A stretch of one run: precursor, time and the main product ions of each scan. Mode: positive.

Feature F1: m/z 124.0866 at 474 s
[124.089,100]
[99.946,20]

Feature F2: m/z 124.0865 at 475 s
[124.088,100]
[116.963,5]
[107.063,5]

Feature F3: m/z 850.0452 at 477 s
[807.996,100]
[675.982,32]
[807.917,32]
[850.037,28]
[223.100,25]
[809.004,25]
[472.975,23]
[227.920,22]
[299.923,19]
[523.952,17]
[543.979,17]
[429.974,16]
[543.949,16]
[259.981,15]
[493.351,15]
[492.970,14]
[493.189,14]
[563.909,14]

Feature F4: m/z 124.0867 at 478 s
[124.083,100]
[121.049,4]

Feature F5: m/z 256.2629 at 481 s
[256.259,100]
[103.073,5]
[177.096,5]
[196.073,4]
[198.854,3]
[233.856,3]

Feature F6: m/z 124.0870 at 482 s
[124.087,100]
[123.092,13]
[123.858,3]

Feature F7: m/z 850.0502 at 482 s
[808.005,100]
[850.052,43]
[675.991,39]
[593.628,23]
[431.931,22]
[461.918,19]
[339.939,19]
[809.007,19]
[340.921,18]
[182.974,18]
[258.957,18]
[807.753,18]
[267.959,17]
[808.986,17]
[808.080,17]
[524.911,16]
[299.931,14]
[807.887,14]

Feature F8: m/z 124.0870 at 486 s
[124.086,100]
[123.089,13]
[124.031,4]
[123.966,3]
[124.144,1]

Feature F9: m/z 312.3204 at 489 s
[271.267,100]
[310.283,94]
[273.128,67]
[185.891,57]
[270.283,50]
[196.872,46]

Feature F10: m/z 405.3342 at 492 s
[405.334,100]
[273.065,6]
[133.081,5]
[137.008,5]
[268.162,5]
[389.257,5]
[247.082,4]
[324.161,4]
[363.366,4]
[363.274,3]
[366.425,3]
[166.023,2]

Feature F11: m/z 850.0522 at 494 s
[807.985,100]
[809.013,38]
[808.968,18]
[227.928,17]
[807.929,17]
[377.289,13]
[429.929,12]
[523.961,12]
[466.655,11]
[592.330,11]
[694.974,11]
[810.011,11]
[675.904,10]
[145.085,10]
[245.930,9]
[442.139,9]
[282.965,9]
[299.936,8]

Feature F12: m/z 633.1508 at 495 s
[633.151,100]
[360.062,15]
[373.077,14]
[299.071,11]
[372.089,11]
[393.108,11]
[347.984,10]
[288.010,9]
[225.013,9]
[287.012,9]
[444.760,8]
[514.923,8]
[267.976,8]
[304.999,8]
[285.010,7]
[286.013,7]
[329.240,7]
[631.512,7]

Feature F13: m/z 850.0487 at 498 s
[808.009,100]
[850.045,59]
[149.950,33]
[807.916,32]
[809.007,31]
[256.968,29]
[811.015,23]
[359.960,23]
[197.068,21]
[337.940,21]
[443.348,20]
[320.912,18]
[504.293,18]
[258.953,17]
[677.956,17]
[487.317,16]
[347.991,16]
[423.325,16]

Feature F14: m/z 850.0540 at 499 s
[808.007,100]
[675.983,46]
[808.989,43]
[808.625,32]
[352.139,31]
[337.956,21]
[173.989,21]
[369.962,21]
[471.986,20]
[807.913,20]
[248.891,19]
[301.836,19]
[459.297,19]
[236.971,18]
[327.030,18]
[676.974,18]
[653.839,18]
[190.904,17]

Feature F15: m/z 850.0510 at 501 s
[807.995,100]
[807.914,28]
[808.994,22]
[310.931,22]
[543.971,19]
[523.973,19]
[493.310,17]
[850.053,17]
[809.036,16]
[675.969,15]
[665.247,14]
[471.970,14]
[181.135,13]
[604.782,13]
[563.969,12]
[308.942,11]
[807.827,11]
[810.021,11]

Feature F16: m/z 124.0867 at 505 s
[124.086,100]
[123.094,10]
[122.958,2]
[124.299,2]

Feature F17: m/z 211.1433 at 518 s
[211.141,100]
[110.059,13]
[111.083,12]
[183.146,11]
[87.872,5]

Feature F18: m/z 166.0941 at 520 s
[166.097,100]
[124.087,14]
[149.081,11]
[151.972,4]

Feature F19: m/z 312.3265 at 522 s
[212.992,100]
[275.116,88]
[142.892,68]
[221.125,60]
[258.201,49]
[225.105,48]
[270.155,45]
[271.270,29]

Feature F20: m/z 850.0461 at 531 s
[808.008,100]
[808.988,45]
[245.936,36]
[228.926,32]
[420.075,24]
[655.967,24]
[389.975,22]
[850.046,22]
[353.256,21]
[806.504,19]
[627.979,18]
[309.889,17]
[235.085,16]
[225.936,16]
[695.946,16]
[346.009,16]
[359.931,15]
[675.917,15]

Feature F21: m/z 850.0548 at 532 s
[807.994,100]
[850.047,48]
[807.913,20]
[675.963,18]
[247.014,15]
[808.972,14]
[564.949,14]
[441.306,13]
[543.939,12]
[431.922,11]
[807.866,11]
[809.003,10]
[349.260,10]
[509.223,10]
[452.931,10]
[485.963,9]
[344.785,9]
[238.118,9]

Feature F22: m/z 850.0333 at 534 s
[807.982,100]
[808.008,93]
[809.007,35]
[347.978,21]
[571.120,17]
[300.928,17]
[807.861,17]
[167.057,16]
[543.974,15]
[348.978,14]
[394.244,14]
[313.065,14]
[277.931,14]
[162.902,13]
[487.031,13]
[679.516,13]
[651.379,12]
[315.934,12]

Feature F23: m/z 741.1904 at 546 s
[299.061,100]
[503.106,36]
[300.066,35]
[344.974,32]
[685.440,30]
[504.111,29]
[355.074,26]
[430.083,20]
[429.083,19]
[505.101,19]
[239.093,18]
[503.146,16]
[416.049,16]
[225.041,15]
[360.029,14]
[302.057,14]
[414.996,13]
[281.054,12]

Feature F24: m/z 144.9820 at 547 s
[131.965,100]
[121.967,42]
[114.048,27]

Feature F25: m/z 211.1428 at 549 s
[211.146,100]
[183.150,22]

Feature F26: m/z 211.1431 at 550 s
[155.154,100]
[155.111,85]
[151.102,78]
[193.102,53]
[85.084,26]
[141.906,25]

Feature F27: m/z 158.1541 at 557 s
[158.154,100]
[88.008,5]

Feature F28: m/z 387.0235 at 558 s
[190.896,100]
[283.156,35]
[208.012,30]
[385.216,30]
[123.040,29]
[219.110,25]
[385.262,25]
[147.053,24]
[255.125,20]
[385.141,20]
[340.351,19]
[370.101,19]
[192.906,10]
[224.263,9]

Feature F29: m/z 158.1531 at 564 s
[158.156,100]
[112.071,22]
[140.077,15]
[102.089,12]

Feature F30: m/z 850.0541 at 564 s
[807.987,100]
[850.050,31]
[808.988,23]
[675.959,15]
[675.990,12]
[264.123,11]
[254.968,10]
[563.945,10]
[117.080,10]
[258.984,10]
[583.967,10]
[359.010,10]
[230.932,9]
[337.945,9]
[87.048,9]
[676.990,9]
[429.951,8]
[612.117,8]

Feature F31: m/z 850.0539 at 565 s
[807.989,100]
[808.018,88]
[850.045,52]
[809.003,33]
[258.970,18]
[227.923,15]
[431.951,15]
[359.938,14]
[267.007,14]
[433.942,13]
[358.950,12]
[346.989,12]
[299.053,12]
[389.117,12]
[519.106,11]
[329.992,11]
[236.953,10]
[355.095,10]

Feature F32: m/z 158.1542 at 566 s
[158.152,100]
[158.058,17]
[158.120,10]

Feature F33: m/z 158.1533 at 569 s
[158.150,100]
[100.074,18]
[102.090,12]

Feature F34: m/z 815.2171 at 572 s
[355.072,100]
[299.050,48]
[356.066,36]
[326.965,33]
[415.043,21]
[240.097,20]
[319.232,20]
[321.045,20]
[163.117,19]
[356.001,19]
[303.016,17]
[355.017,17]
[317.046,16]
[577.130,16]
[284.995,16]
[503.034,16]
[281.061,16]
[503.107,16]

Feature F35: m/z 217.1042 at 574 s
[217.105,100]
[174.947,15]
[176.936,14]
[153.939,12]
[159.162,3]

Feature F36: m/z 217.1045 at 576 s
[217.106,100]
[153.949,25]
[133.931,20]
[201.109,18]
[162.154,9]

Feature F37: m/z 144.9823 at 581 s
[144.979,100]
[121.968,100]
[119.980,29]
[116.039,28]
[121.945,21]
[122.013,12]

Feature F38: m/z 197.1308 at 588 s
[197.129,100]
[99.076,16]
[181.097,14]
[84.041,13]
[173.945,10]

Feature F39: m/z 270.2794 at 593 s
[241.223,100]
[176.994,98]
[237.110,96]

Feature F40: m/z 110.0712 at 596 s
[110.070,100]
[109.078,24]
[110.044,16]

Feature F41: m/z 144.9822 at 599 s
[121.964,100]
[144.980,99]
[114.958,21]
[132.966,20]
[116.954,18]
[118.970,17]
[117.980,17]
[116.973,16]
[133.973,16]
[134.964,13]
[136.976,11]
[126.975,10]
[134.017,10]
[122.965,10]
[126.965,10]
[131.956,9]
[104.956,8]
[127.963,8]

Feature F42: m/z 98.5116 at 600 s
[78.998,100]
[96.999,87]
[90.924,81]

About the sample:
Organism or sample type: Staphylococcus epidermidis
MS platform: maXis
Material: bacterial culture supernatant extract
Extract: methanol
Medium: Tryptic Soy Broth
Setting: healthy human skin isolate
Data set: Staphylococcus healthy skin isolates
